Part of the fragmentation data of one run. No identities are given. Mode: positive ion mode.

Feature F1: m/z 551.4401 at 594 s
mz;norm. int. %
142.9374;27
147.0456;18
165.0898;16
175.1120;18
179.1193;19
180.1189;15
190.1210;15
197.1249;32
202.1237;27
206.1160;15
220.1332;26
225.1244;100
226.1236;16
243.1356;35
248.1271;67
254.2565;26
266.1419;28
267.1400;20
309.2509;33
327.1944;19
337.2481;63
338.2552;32
355.2618;60
356.2654;39
393.3057;17
467.3790;74
486.3551;15
551.4413;74

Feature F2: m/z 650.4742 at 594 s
mz;norm. int. %
101.0680;35
117.0895;15
132.0661;11
173.0585;14
202.1592;11
228.1398;22
229.1222;19
246.1501;21
247.1313;13
251.1596;11
256.1309;16
264.2652;17
265.1377;15
274.1414;27
292.1540;100
293.1593;15
295.2267;12
310.1662;69
311.1656;13
312.3289;16
329.1858;13
334.1672;27
353.1775;11
535.4335;11
538.3298;13
587.4028;16
647.4214;16
648.4246;14

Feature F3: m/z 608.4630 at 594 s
mz;norm. int. %
124.0895;15
149.0983;22
190.1231;22
200.1181;15
217.1220;28
230.1548;29
235.0977;25
235.1314;53
236.1382;29
251.0998;18
255.1575;15
258.1461;82
265.1328;16
276.1594;100
277.1637;21
279.0866;21
290.1798;19
295.1619;15
312.2809;25
322.1669;59
336.1816;56
352.2591;17
364.1756;22
383.7231;15
434.2929;35
435.2965;27
486.3513;16
606.4398;30

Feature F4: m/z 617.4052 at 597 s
mz;norm. int. %
72.0389;6
199.0959;7
206.0814;6
208.1068;7
251.1251;9
261.0818;7
262.0721;7
283.3065;6
294.1793;8
316.2915;6
337.1542;8
349.1806;6
375.1312;7
393.1656;10
409.3871;8
439.3496;6
451.0725;7
481.2493;7
505.2799;19
506.2834;10
529.1415;6
555.3739;6
599.4672;7
615.4932;8
615.5310;6
615.5812;22
615.8629;8
617.4018;100

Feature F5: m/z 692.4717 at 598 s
mz;norm. int. %
87.0406;11
89.0589;10
184.0732;40
185.0746;11
211.0649;8
227.1757;9
228.0836;8
229.0762;9
237.2288;9
262.1682;9
302.1617;15
349.1987;8
362.1621;8
386.2134;13
416.0376;9
437.3055;8
450.2069;8
452.3416;9
498.3400;13
521.3245;11
580.3471;18
610.4743;18
632.4511;29
633.4485;21
635.1713;9
689.5163;41
690.5157;19
692.4690;100

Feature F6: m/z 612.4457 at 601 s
mz;norm. int. %
111.1124;12
161.0977;11
191.0856;13
205.0862;29
207.0638;12
207.0992;20
217.0861;18
217.1965;11
220.0977;19
223.0982;13
227.0677;11
233.0816;20
235.0962;13
239.1707;12
251.0938;12
261.0746;19
276.1248;13
279.0849;100
280.0877;27
282.2763;15
297.0984;17
308.2957;12
319.2142;13
336.1760;12
353.1642;13
453.3543;13
589.8631;12
609.3317;11

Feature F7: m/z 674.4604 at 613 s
mz;norm. int. %
100.1171;24
109.0270;27
151.1135;24
159.0770;24
168.0361;27
198.0930;26
205.1123;33
219.0700;27
221.0783;24
221.1504;38
239.0883;36
250.1200;28
250.1450;56
254.2597;29
265.1356;30
293.1685;74
294.1332;73
298.1588;25
335.2207;31
350.2660;26
365.1914;29
391.2805;38
421.2567;46
562.3361;39
616.4647;23
671.4661;31
672.4728;26
674.4631;100

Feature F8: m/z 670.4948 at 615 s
mz;norm. int. %
47.9367;20
101.0707;19
117.0925;19
157.1238;26
215.1628;22
250.1416;51
251.0910;27
269.1002;42
270.1003;26
294.1327;100
295.1333;26
306.2040;32
325.1616;55
325.1900;24
326.1682;28
350.1991;57
368.1959;24
382.2207;23
396.2734;21
456.2981;28
457.3002;23
480.3303;30
512.3676;29
605.4014;21
610.4683;53
668.4962;33
668.5701;20
668.6074;24

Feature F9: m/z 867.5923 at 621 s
mz;norm. int. %
101.0692;21
207.9962;15
302.2047;15
308.1658;14
312.1547;18
326.1761;21
332.1758;17
333.3434;15
339.3514;15
344.1831;35
372.1796;36
388.1987;17
390.1919;100
391.1953;56
408.2228;22
428.2395;22
429.2361;15
432.2054;29
446.2546;36
465.2614;16
506.2736;56
507.2789;16
515.2733;14
620.4504;16
791.5756;25
792.5833;17
865.5319;18
867.5935;18

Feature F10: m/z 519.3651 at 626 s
mz;norm. int. %
109.0607;3
124.1246;2
154.0532;2
155.0595;1
161.0935;1
181.0488;1
182.0486;2
183.0488;2
221.0508;1
235.7700;1
256.1228;2
295.1123;5
296.1153;2
342.4036;1
351.1718;1
395.8167;1
407.2391;35
408.2406;12
409.2520;2
464.2967;1
483.1942;1
499.7103;1
517.3295;1
517.3619;1
519.3658;100

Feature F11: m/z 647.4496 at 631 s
mz;norm. int. %
163.0707;3
181.0494;6
181.0825;4
210.0856;4
211.0969;3
227.0801;3
235.0755;3
253.0740;7
254.0741;4
254.2598;4
255.0692;3
265.2708;3
269.1083;3
273.0882;3
311.0739;3
362.2571;3
423.1991;8
517.3106;5
518.3236;5
527.4190;3
534.3368;4
535.3250;27
536.3340;11
536.3863;3
537.3329;4
540.0249;3
611.3719;4
647.4509;100

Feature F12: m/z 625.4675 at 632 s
mz;norm. int. %
55.9574;15
66.9276;18
83.9601;17
109.0623;18
111.1126;14
135.0735;16
163.0729;26
164.0760;25
181.0469;63
181.0868;22
183.0683;15
205.0981;15
207.0664;43
208.0781;16
209.0484;15
209.0763;38
210.0804;16
222.0459;16
225.0775;35
235.0586;100
239.0451;15
253.0714;38
254.0746;29
264.2729;22
276.1155;19
596.2789;18
607.5932;16
623.4412;23

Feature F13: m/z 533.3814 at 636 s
mz;norm. int. %
60.0908;8
149.1284;8
151.1452;9
192.1012;9
195.0661;10
199.1659;11
210.7735;11
220.1638;8
229.1636;9
265.1800;10
266.1760;13
271.2777;21
281.2961;31
282.2766;100
282.3401;9
299.1539;9
299.3073;33
310.3063;9
361.2398;9
368.1717;8
378.2997;16
391.3302;9
474.4138;14
487.8123;11
531.2145;9
531.3812;10
531.4574;11
533.3813;41

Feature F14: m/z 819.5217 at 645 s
mz;norm. int. %
124.1183;9
146.9801;8
184.0720;43
185.0667;8
195.0356;9
232.1041;8
265.1068;11
283.1214;17
309.7324;10
325.1292;15
332.1865;8
343.1335;15
353.2036;8
379.1792;12
392.1748;8
455.2617;11
483.2527;11
563.3594;8
754.5332;15
756.5541;11
757.5459;12
759.5006;8
761.5050;9
815.5635;11
816.5539;29
816.7060;8
817.5630;24
819.5217;100

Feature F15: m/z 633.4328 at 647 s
mz;norm. int. %
101.0662;9
143.8662;8
150.0617;15
154.0671;8
155.0829;10
167.0749;10
172.0316;10
195.0608;11
221.0629;10
223.1337;8
230.1844;10
239.0537;18
247.0897;10
251.1275;11
252.1398;8
257.7386;9
271.1070;9
281.1783;12
297.1289;18
327.2551;10
409.1845;16
413.2643;11
521.3099;38
522.3067;15
525.3288;10
569.3044;11
615.3087;9
633.4337;100

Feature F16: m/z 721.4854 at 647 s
mz;norm. int. %
83.0480;9
86.0898;9
87.0434;9
89.0588;10
127.1483;9
160.1062;9
184.0727;100
185.0857;9
218.0761;8
219.0165;8
237.1427;9
239.2566;10
249.0746;9
267.0858;21
278.1566;11
333.1591;9
335.1960;9
413.2077;9
453.2778;9
465.3168;10
534.3473;9
542.4912;16
606.4210;8
659.4579;10
666.4818;19
718.4778;14
719.4698;68
721.4831;80

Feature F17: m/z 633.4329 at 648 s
mz;norm. int. %
121.0611;9
124.0872;7
149.0554;12
179.0664;12
195.0622;8
209.1084;19
239.0532;7
239.0908;7
240.0617;7
240.0733;10
241.0702;11
247.0837;8
249.1503;7
253.1068;10
269.1534;8
282.2763;8
291.2339;7
297.1312;12
325.9549;10
340.8942;7
393.1841;7
411.1378;7
465.4973;7
521.3079;23
522.3102;10
523.3305;9
631.4991;7
633.4346;100

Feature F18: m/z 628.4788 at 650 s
mz;norm. int. %
89.0648;8
93.0674;8
123.1108;8
143.1073;7
149.0591;30
151.0331;8
168.0921;7
169.0465;18
177.0543;16
179.0359;7
187.0574;7
189.8572;9
193.0494;20
195.0657;18
197.0864;9
221.0447;35
223.0611;15
226.1888;8
239.0555;100
240.0562;14
241.0717;30
249.1198;9
253.1077;8
257.0727;20
295.1167;41
296.1198;9
297.1329;13
370.1971;7

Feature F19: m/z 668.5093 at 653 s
mz;norm. int. %
119.0857;11
129.0996;12
136.8863;13
144.0743;13
159.0220;13
162.9997;12
175.1331;11
177.0879;24
197.1123;12
202.9176;12
207.1029;20
208.1069;13
233.0789;19
235.0970;29
236.0978;14
261.0726;29
262.0863;11
279.0873;100
280.0891;33
282.2737;14
288.0912;12
297.1000;19
298.0944;14
311.2932;26
409.2406;13
449.2066;13
561.3355;12
647.4353;12

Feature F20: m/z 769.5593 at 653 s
mz;norm. int. %
86.0920;14
104.9723;10
113.1313;20
135.1221;11
146.9807;17
154.0948;10
154.9968;11
155.0686;11
164.0055;15
183.1088;10
184.0731;100
195.0012;92
313.2771;19
321.1303;13
338.1114;16
339.1404;10
405.0550;12
421.2549;13
461.0574;11
482.3492;12
551.4969;12
577.5143;33
578.5101;26
709.5095;13
711.2442;11
711.5200;11
721.4753;15
755.5493;11

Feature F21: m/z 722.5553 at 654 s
mz;norm. int. %
87.0434;6
125.0013;6
146.0036;6
164.0060;10
184.0725;39
185.0781;14
200.1264;6
244.1292;9
246.1461;7
279.0931;7
279.2654;8
280.0865;5
290.1407;8
308.1773;6
316.1173;10
334.1273;6
336.1394;15
340.2244;6
392.2080;9
463.2872;6
521.3843;7
549.3073;6
575.3878;5
606.5345;5
661.4420;6
666.4814;11
720.5984;6
722.5549;100

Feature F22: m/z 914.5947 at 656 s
mz;norm. int. %
99.0773;9
106.0645;11
124.0854;11
125.0790;10
184.0699;14
360.1761;10
369.2133;10
378.1906;14
379.1968;14
381.1513;14
382.1471;9
388.2332;10
401.1865;9
402.1945;11
418.1828;18
425.1815;14
438.2048;17
439.2154;11
490.3080;16
493.2726;16
531.2755;9
545.3176;9
549.3356;14
551.5128;9
780.5391;12
798.5036;9
855.5762;11
914.5888;100

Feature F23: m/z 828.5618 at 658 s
mz;norm. int. %
101.0670;19
175.0778;16
184.0735;30
238.2897;14
283.3232;14
295.1261;21
313.1198;15
328.1565;22
334.1679;58
335.1727;14
352.1680;22
375.1600;20
393.1842;16
449.2758;14
463.3606;14
464.3012;17
520.3758;14
523.3411;14
554.4008;23
699.4760;15
716.9329;16
753.5596;14
756.5449;14
764.5529;14
770.5282;14
808.5804;16
824.5192;15
828.5574;100

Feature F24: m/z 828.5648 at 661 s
mz;norm. int. %
184.0728;12
247.1129;7
259.0905;6
295.1198;16
310.1441;7
334.1660;58
335.1720;10
336.1690;5
352.1738;13
353.1785;15
357.1522;7
374.1581;14
375.1669;8
392.1766;9
393.1896;8
409.2274;6
449.2412;5
464.3009;5
574.4784;5
645.4993;6
697.4892;6
720.4948;5
756.5461;8
758.5632;6
768.5507;6
769.5465;7
825.6069;5
828.5599;100

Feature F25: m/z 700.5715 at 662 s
mz;norm. int. %
117.0899;8
120.9610;7
159.1427;7
174.1563;7
184.0731;100
184.1085;9
205.1072;9
215.1569;7
252.2668;10
264.2685;44
265.2716;13
266.2723;8
269.2265;7
279.0772;7
279.2707;8
280.9333;8
282.2805;8
283.1199;7
299.0656;11
332.0789;8
339.2867;13
360.1840;8
364.2624;9
392.2444;9
460.3330;7
502.4928;8
520.5157;11
521.5092;12

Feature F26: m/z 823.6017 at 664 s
mz;norm. int. %
288.1650;11
302.1740;20
306.1722;11
316.1571;13
317.2285;12
332.1548;22
334.1635;100
335.1660;15
350.1601;16
352.1759;41
353.1788;31
356.1477;16
374.1621;69
375.1584;25
389.2070;12
392.1695;16
394.1879;11
430.2181;14
448.2304;50
450.2425;11
462.2930;12
464.3011;34
477.3194;12
504.2876;11
754.5427;14
756.5538;20
758.5623;11
821.5352;31

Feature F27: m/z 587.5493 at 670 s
mz;norm. int. %
89.0553;7
149.1284;7
226.9513;8
231.1209;11
259.2221;8
293.1844;7
293.2185;6
294.1758;6
299.2228;9
323.1013;7
324.3209;9
347.1812;7
364.1702;8
389.8689;9
399.2306;9
417.3122;6
433.3351;7
434.1980;6
434.9729;9
459.3426;6
475.2847;9
521.3774;13
538.6168;11
543.3513;7
545.4105;7
554.4633;7
585.4212;11
587.5477;100

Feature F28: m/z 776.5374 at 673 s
mz;norm. int. %
101.0838;18
115.0738;22
146.9798;19
184.0722;68
184.1004;19
197.0112;18
223.0676;26
224.0581;22
281.0528;19
297.0838;21
299.0576;29
300.0698;17
323.3328;18
339.2882;52
341.3087;21
355.0694;57
390.2723;17
429.0829;20
430.0904;17
453.2863;16
579.5236;17
595.4710;18
597.4750;23
604.5281;20
645.3912;19
721.4733;25
774.5187;24
776.5297;100

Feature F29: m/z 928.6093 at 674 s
mz;norm. int. %
72.9068;14
99.0495;11
184.0669;18
203.1009;12
203.1252;16
255.1313;11
323.1146;11
344.1753;9
354.1671;9
390.1947;16
390.2484;9
391.1884;31
392.2054;11
408.2074;13
460.9786;12
573.4760;10
574.5046;9
746.4922;9
747.4821;13
756.5540;9
757.5338;9
757.5975;9
793.4885;11
847.6218;9
868.5856;12
870.6415;11
913.6436;10
928.6057;100

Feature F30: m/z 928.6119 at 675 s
mz;norm. int. %
87.0388;9
90.9771;11
132.0980;11
145.0757;11
164.0290;11
173.1628;10
203.1241;9
205.9814;9
276.8821;13
305.9863;12
308.1599;9
316.2099;12
345.1827;9
349.1320;11
365.1152;10
390.1959;20
391.1954;13
433.2207;9
452.2128;11
630.5759;11
670.9307;12
756.5557;13
758.5728;9
783.5046;9
807.5465;9
847.6650;9
871.6299;9
928.6057;100

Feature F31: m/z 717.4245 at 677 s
mz;norm. int. %
101.0623;11
131.0358;15
151.9579;13
165.0876;13
184.0712;100
193.1582;24
199.9919;14
225.0451;11
255.1484;11
299.1683;12
300.8175;11
305.1530;11
309.1175;11
364.1784;18
441.2108;13
491.2747;10
497.2816;75
498.2805;37
532.4489;12
533.4446;13
547.3976;13
549.3972;10
575.5021;15
577.5114;11
647.4478;21
715.4708;13
715.5372;11
717.4213;27

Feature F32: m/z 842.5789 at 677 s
mz;norm. int. %
115.0828;11
117.0854;11
121.0986;12
124.0822;11
146.9953;10
175.1359;23
220.1191;11
245.1167;11
283.0292;11
287.1778;12
318.1742;10
323.1841;14
328.1489;11
337.1619;11
346.1628;37
364.1747;23
476.3044;12
493.2815;11
599.5750;12
697.4771;14
723.5143;14
774.5388;14
781.5566;15
782.5590;31
783.5549;16
784.5880;11
840.6039;14
842.5670;100

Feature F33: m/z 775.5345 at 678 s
mz;norm. int. %
47.0162;11
87.0428;10
124.0788;10
162.0470;8
184.0721;36
195.0036;27
219.0116;10
223.0631;8
246.0857;8
264.0945;8
282.2473;9
297.2838;8
307.0783;10
355.0636;15
463.2195;8
511.3020;8
543.8066;8
595.4714;12
603.5562;13
663.4062;10
701.4659;10
721.4846;9
771.5160;19
771.5894;8
772.5214;9
773.5314;12
773.6337;8
775.5331;100

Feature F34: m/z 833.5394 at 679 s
mz;norm. int. %
79.9740;14
101.0703;13
125.0950;14
126.1020;14
184.0778;22
195.1249;16
204.8195;16
233.1931;13
242.1609;14
252.2167;14
259.0988;17
262.9357;16
270.0096;13
277.1093;15
295.1173;54
318.1634;23
328.1555;12
334.1575;34
338.1373;17
346.1653;100
355.1398;16
364.1745;77
385.2207;13
643.0027;13
651.5378;18
830.5750;67
831.5866;43
833.5403;54

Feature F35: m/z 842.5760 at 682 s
mz;norm. int. %
146.9827;4
203.1300;3
282.1482;2
294.8070;2
300.1590;3
309.1382;2
318.1719;4
319.1783;2
328.1536;3
346.1643;25
347.1664;9
348.1660;4
349.1695;2
364.1756;12
365.1749;12
366.1785;3
477.3032;2
661.4694;3
670.4273;3
725.4927;3
730.4537;2
761.5914;3
780.5414;3
782.5538;9
783.5581;6
785.5895;3
839.6066;3
842.5754;100

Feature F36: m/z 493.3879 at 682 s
mz;norm. int. %
135.9529;8
162.9946;10
179.1333;7
191.0228;8
208.2359;9
216.0004;6
224.2284;9
226.0389;9
240.2268;9
242.8436;8
249.1100;7
269.1346;43
269.1605;7
270.1398;8
271.1405;9
301.2034;7
321.3031;9
346.1265;10
353.2674;10
355.1754;9
358.9919;7
381.2627;100
382.2615;21
383.2795;9
476.2431;11
490.4286;11
490.8425;11
493.3870;92

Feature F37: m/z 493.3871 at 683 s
mz;norm. int. %
90.9716;15
133.9784;9
139.0063;10
155.9883;15
158.0608;12
162.0469;12
208.0898;10
226.9545;12
236.2384;9
237.0763;10
244.8366;9
250.1749;10
251.1316;10
252.2638;13
264.2458;16
264.2684;12
269.1398;40
275.0729;9
298.2611;10
323.0803;9
357.1077;9
364.9905;10
381.2599;100
382.2622;32
438.2090;9
469.7026;9
476.0439;10
493.3867;81

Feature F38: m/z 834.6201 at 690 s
mz;norm. int. %
100.1131;14
101.0689;90
131.0333;13
218.9288;15
229.1336;13
272.1659;26
281.9830;14
286.0062;13
300.1591;21
322.0124;13
328.1559;21
346.1631;100
347.1710;23
355.0779;14
364.1737;43
365.1742;13
401.2213;19
435.2922;13
449.8700;14
494.3099;20
546.6601;15
600.4116;14
652.5432;13
661.4703;15
721.4761;17
761.5986;46
768.5752;18
774.5526;14

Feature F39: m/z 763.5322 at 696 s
mz;norm. int. %
101.0601;6
109.9756;5
120.9607;5
164.0088;5
167.0908;5
184.0736;100
185.0754;8
196.8667;5
198.9753;5
216.1407;5
226.9544;6
233.0835;5
265.0993;5
283.1106;5
303.1835;6
309.1471;5
518.6134;5
577.5260;8
578.5211;5
643.5462;5
663.0153;5
702.5012;5
704.4847;6
725.5707;5
760.5712;10
761.5100;18
761.6078;4
763.5328;23

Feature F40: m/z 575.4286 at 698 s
mz;norm. int. %
95.0821;7
129.0341;8
135.1082;9
137.1283;8
163.1089;8
182.0491;8
183.0563;7
199.0539;7
201.0643;7
207.1660;8
235.1721;13
239.0606;8
239.9836;9
253.1707;8
269.1476;6
351.1746;9
416.3223;6
443.9535;8
457.0283;7
463.3013;39
464.3036;8
466.3137;14
503.3942;7
527.3615;8
528.3674;7
572.5076;7
573.4802;8
575.4319;100

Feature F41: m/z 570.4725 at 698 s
mz;norm. int. %
49.0205;7
109.0627;26
109.0832;8
111.0854;7
114.1357;7
125.0598;11
127.0748;7
137.0630;17
138.0657;8
153.0513;17
165.0900;7
181.0491;100
182.0537;11
183.0523;8
190.0241;10
196.1701;7
199.0596;36
225.0777;10
242.1750;8
255.0212;9
255.1863;8
261.1848;8
271.1897;7
278.1442;8
322.9623;7
323.1767;7
351.1858;8
355.2908;7

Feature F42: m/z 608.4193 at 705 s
mz;norm. int. %
87.0462;16
135.1152;9
153.1632;11
169.1940;11
191.0638;9
254.2786;10
260.9563;10
265.0408;9
268.2934;10
270.3225;8
272.2379;9
282.3121;18
283.2775;10
310.3133;8
324.3623;9
328.3606;10
336.0816;9
351.2784;10
353.2334;8
379.4360;9
379.7498;9
446.8559;9
520.5811;27
521.6025;8
522.5769;8
539.5903;8
594.3962;8
608.4218;100

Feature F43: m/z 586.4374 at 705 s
mz;norm. int. %
99.1111;8
135.1126;8
137.0955;11
139.0717;10
227.1069;9
228.0995;8
263.1671;9
264.7237;9
266.1835;9
282.1731;9
283.1913;11
306.1150;8
306.1446;9
360.4091;8
362.1895;8
418.2550;50
419.2528;11
451.0046;9
472.7526;8
474.3152;100
474.4416;9
475.3102;44
476.3323;12
529.4383;14
530.3743;41
531.3765;14
531.5123;8
586.4401;22

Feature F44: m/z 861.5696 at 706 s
mz;norm. int. %
87.0425;22
131.1015;20
226.9511;14
290.1458;16
302.1387;15
310.8352;16
311.1125;58
312.1026;14
319.7475;16
351.1101;37
368.1716;26
392.1721;14
441.2599;13
442.2456;15
587.5294;14
591.5596;15
609.1617;15
670.4314;15
692.4482;14
754.5540;15
793.4896;18
794.4988;14
794.5436;14
801.5623;17
822.0943;16
858.5900;31
859.5951;19
861.5668;100

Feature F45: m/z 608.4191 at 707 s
mz;norm. int. %
97.0614;4
133.0866;4
166.0947;4
172.0707;4
256.2885;4
282.3135;11
283.2654;3
283.3290;3
297.2892;3
309.3329;4
312.3469;4
327.3341;3
341.9700;4
350.3468;5
384.3181;3
458.9792;4
464.5151;3
472.9936;3
487.0125;3
492.4761;4
497.9836;3
520.5856;4
521.5762;3
543.6417;3
553.2642;3
578.9445;4
591.5825;4
608.4171;100

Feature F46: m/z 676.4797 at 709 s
mz;norm. int. %
117.0871;25
125.0789;19
133.0890;26
184.0833;18
195.9691;16
211.0936;21
216.9270;17
228.1323;17
236.0665;24
239.0930;21
247.1242;17
263.1345;17
268.1824;19
282.0992;19
283.0984;18
296.0842;16
338.8016;19
342.2240;17
351.0432;16
373.7648;16
391.2784;21
433.2201;21
607.3860;23
615.4478;28
673.5140;29
674.5828;19
674.6215;24
676.4810;100

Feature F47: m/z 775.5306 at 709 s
mz;norm. int. %
128.0826;13
147.0117;11
164.0110;15
165.0003;15
184.0747;52
195.0014;23
219.0727;11
234.1738;14
247.0619;11
261.1489;14
265.0717;13
266.0740;13
283.0799;11
313.2826;12
336.1506;13
381.1764;12
392.2033;12
416.2078;13
471.7802;11
550.4072;12
578.5256;14
597.4894;20
662.5995;11
664.4048;12
714.4588;12
720.4915;12
773.5331;18
775.5344;100

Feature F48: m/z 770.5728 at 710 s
mz;norm. int. %
124.0961;17
184.0697;58
195.0021;100
213.0187;15
223.0805;16
233.0768;22
233.2092;16
239.2538;16
263.0881;16
265.0715;65
267.0850;18
283.0752;16
284.1029;16
307.0806;40
325.0941;24
335.1566;18
339.1476;21
381.1523;48
410.7792;16
437.2166;17
440.7333;17
469.3095;16
577.5148;30
578.5178;20
578.5867;22
729.4692;21
768.5519;18
770.5787;17

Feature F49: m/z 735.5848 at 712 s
mz;norm. int. %
86.0937;6
180.8025;3
183.9434;3
184.0721;100
185.0765;7
233.1249;4
251.1380;5
279.1338;10
303.7234;4
363.1920;3
363.2616;3
391.2584;40
392.2603;12
409.2709;16
410.2768;3
427.2792;4
521.3925;18
522.3904;7
540.4266;4
624.4688;4
651.5253;7
652.5313;4
677.4723;3
732.5558;4
735.5804;11

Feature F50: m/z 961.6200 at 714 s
mz;norm. int. %
203.1270;9
222.9650;10
233.1774;16
293.1742;10
302.6989;11
316.2030;15
331.1150;18
351.1519;9
367.1439;22
405.2106;9
426.2281;14
466.2060;13
483.2353;10
698.5034;9
756.5412;18
826.5635;14
841.5010;11
841.5529;9
895.4777;10
918.7791;13
943.0754;15
957.6372;28
957.8448;10
958.3309;10
958.6611;26
959.6516;40
959.7571;11
961.6108;100

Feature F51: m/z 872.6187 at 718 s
mz;norm. int. %
87.0463;14
90.9752;19
94.0401;16
117.0852;21
177.1089;22
195.0578;22
303.0933;18
305.1016;26
323.1129;86
324.1113;27
325.1387;18
326.2461;14
341.1553;17
360.1564;18
362.1624;17
365.1229;17
379.1795;22
380.1758;15
385.1964;14
437.2377;17
449.2588;19
509.2997;18
756.5552;17
760.6057;19
806.5771;15
870.2693;17
870.6056;43
872.6202;100

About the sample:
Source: Homo sapiens
Mass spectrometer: maXis
Clinical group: non-cystic fibrosis
Time: day -71
Method: maXis
Material: sputum
Project: Rapid Response non-CF1
